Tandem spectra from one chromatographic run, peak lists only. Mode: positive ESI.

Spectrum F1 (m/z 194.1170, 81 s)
141.9581, int 100
125.9863, int 90
132.0032, int 66
150.0137, int 52
194.1182, int 37
159.9688, int 36
143.9956, int 35
158.9617, int 28
140.0670, int 27
84.9593, int 25
158.0013, int 23
186.9550, int 21
113.9635, int 18
147.0311, int 18

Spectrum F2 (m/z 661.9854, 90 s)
622.0297, int 100
644.0107, int 23
623.0334, int 14
659.9854, int 13
645.0114, int 3
141.9579, int 3
125.9865, int 3

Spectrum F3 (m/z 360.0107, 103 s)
141.9585, int 100
125.9857, int 81
132.0029, int 75
150.0137, int 59
194.1177, int 54
159.9682, int 54
360.0090, int 52
200.2377, int 48
143.9969, int 42
251.0677, int 41
229.0850, int 40
186.9550, int 30
158.9609, int 29
351.0044, int 25

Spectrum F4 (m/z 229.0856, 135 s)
125.9850, int 100
141.9581, int 78
132.0030, int 70
156.0103, int 58
150.0134, int 55
194.1176, int 55
200.2366, int 52
159.9689, int 42
140.0680, int 39
143.9956, int 39
229.0860, int 37
147.0291, int 27
84.9586, int 25
118.0856, int 25

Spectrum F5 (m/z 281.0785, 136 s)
124.0867, int 100
108.0443, int 63
156.0106, int 52
186.0324, int 38
204.0426, int 33
92.0491, int 31
213.1138, int 18
279.0900, int 11
125.0890, int 8
122.0717, int 8
93.0546, int 5
187.0347, int 4
109.0471, int 4
214.1158, int 4

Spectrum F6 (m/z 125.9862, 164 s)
125.9858, int 100
84.9600, int 25
124.0168, int 18
118.0862, int 16
122.0183, int 16

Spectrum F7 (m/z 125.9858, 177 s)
125.9858, int 100
84.9601, int 33
118.0861, int 20
122.0193, int 19
113.9631, int 15
104.0090, int 13
124.0142, int 13

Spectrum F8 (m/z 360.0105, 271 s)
158.1535, int 100
200.2369, int 87
360.0109, int 28
180.1355, int 26
125.9860, int 21
201.2406, int 16
194.1174, int 15
351.0059, int 11
132.0035, int 10
141.9583, int 10
143.9971, int 9
159.1571, int 8
150.0127, int 8
147.0318, int 8

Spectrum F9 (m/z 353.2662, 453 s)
200.2365, int 100
194.1162, int 39
201.2403, int 17
118.0861, int 16
332.0948, int 16
274.2723, int 14
226.9500, int 14
158.1538, int 13
124.0866, int 12
216.9218, int 11
128.9524, int 10
301.1406, int 10
141.9580, int 9
197.2247, int 9

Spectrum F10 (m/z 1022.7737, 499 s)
520.5084, int 100
521.5131, int 33
762.7300, int 17
763.7335, int 8
522.5118, int 6
538.5130, int 4
534.5173, int 3
764.7454, int 3

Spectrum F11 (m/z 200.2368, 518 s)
200.2366, int 100
162.9067, int 27
124.0865, int 24
184.8896, int 18
158.1531, int 14
190.9013, int 12
194.1167, int 12
118.0851, int 10
185.1142, int 8
182.9601, int 8
144.9815, int 8
161.9695, int 7
115.9634, int 7
116.9711, int 6

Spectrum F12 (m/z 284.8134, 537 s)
200.2366, int 100
124.0861, int 26
162.9061, int 24
284.8134, int 19
158.1539, int 17
201.2400, int 17
190.9013, int 14
184.8893, int 14
274.2730, int 13
226.9520, int 11
247.1671, int 10
185.1138, int 9
242.8476, int 9
80.9473, int 7

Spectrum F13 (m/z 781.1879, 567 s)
781.1868, int 100
357.0714, int 3
355.0683, int 2
356.0674, int 2
284.8122, int 2
342.7730, int 1
371.0984, int 1
359.0262, int 1
184.8883, int 1
430.0941, int 1

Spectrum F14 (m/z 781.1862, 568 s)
781.1877, int 100
342.7731, int 7
284.8111, int 6
184.8887, int 3
344.7770, int 2
216.9175, int 2
352.7936, int 2
371.1037, int 2

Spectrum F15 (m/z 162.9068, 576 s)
124.0860, int 100
162.9070, int 56
158.9635, int 48
144.9813, int 42
158.1526, int 40
80.9481, int 26
146.9802, int 22
121.9660, int 19
125.0867, int 16
90.9756, int 16
143.9584, int 15

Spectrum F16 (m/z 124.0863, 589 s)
124.0861, int 100
90.9760, int 38
80.9482, int 29
121.9660, int 27

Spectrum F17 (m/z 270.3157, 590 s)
270.3147, int 100
186.2215, int 39

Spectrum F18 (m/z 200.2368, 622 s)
200.2367, int 100
158.9633, int 41
144.9817, int 26
90.9762, int 22
124.0863, int 20
121.9652, int 13
146.9792, int 12
190.9019, int 11
185.1143, int 9
143.9588, int 8
80.9472, int 8
161.9692, int 7
131.9604, int 6
184.9841, int 6

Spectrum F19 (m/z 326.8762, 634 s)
226.9506, int 100
200.2365, int 90
158.9636, int 51
216.9219, int 44
144.9812, int 28
90.9762, int 27
270.3149, int 24
124.0865, int 21
218.9195, int 18
201.2402, int 17
146.9796, int 16
273.0943, int 13
121.9652, int 12
185.1149, int 11

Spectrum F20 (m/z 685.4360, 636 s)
685.4360, int 100

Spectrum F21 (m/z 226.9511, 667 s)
226.9510, int 100
158.9636, int 45
200.2371, int 44
90.9764, int 25
216.9221, int 25
144.9814, int 20
124.0864, int 14
143.9586, int 9
218.9200, int 9
185.1146, int 8
146.9803, int 8
121.9658, int 8
171.0989, int 8
201.2395, int 7

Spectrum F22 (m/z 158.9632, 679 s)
158.9634, int 100
90.9762, int 45
144.9817, int 39
124.0863, int 26
146.9800, int 17
143.9577, int 15
121.9659, int 15
131.9609, int 11
145.9538, int 8
132.1018, int 7
123.9636, int 7
133.9603, int 5

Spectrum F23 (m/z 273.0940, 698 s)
226.9509, int 100
158.9634, int 52
200.2370, int 36
90.9763, int 24
216.9224, int 21
144.9813, int 19
124.0864, int 13
273.0940, int 10
185.1145, int 10
146.9797, int 9
121.9650, int 8
270.3152, int 8
171.0984, int 7
143.9581, int 6

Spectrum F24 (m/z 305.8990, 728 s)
190.8723, int 100
172.8620, int 98
208.8831, int 71
226.8932, int 58
200.8678, int 46
179.8794, int 39
84.9587, int 39
180.8896, int 33
189.8759, int 32
197.8880, int 31
215.9026, int 27
177.8641, int 24
113.9637, int 23
202.8729, int 22

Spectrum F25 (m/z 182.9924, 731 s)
97.9729, int 100
113.9684, int 39
118.9475, int 17
141.9641, int 17
116.9764, int 14
100.9359, int 12
72.9408, int 11
131.9805, int 10
140.9573, int 9
112.9594, int 9
128.9446, int 8
126.9722, int 8
159.9758, int 7
98.9729, int 5

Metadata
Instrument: maXis
Preparation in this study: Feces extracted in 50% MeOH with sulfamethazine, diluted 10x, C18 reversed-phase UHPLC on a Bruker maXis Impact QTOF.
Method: C18 RP-UHPLC, Bruker maXis Impact
Material: standard mix
Run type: standard
Study: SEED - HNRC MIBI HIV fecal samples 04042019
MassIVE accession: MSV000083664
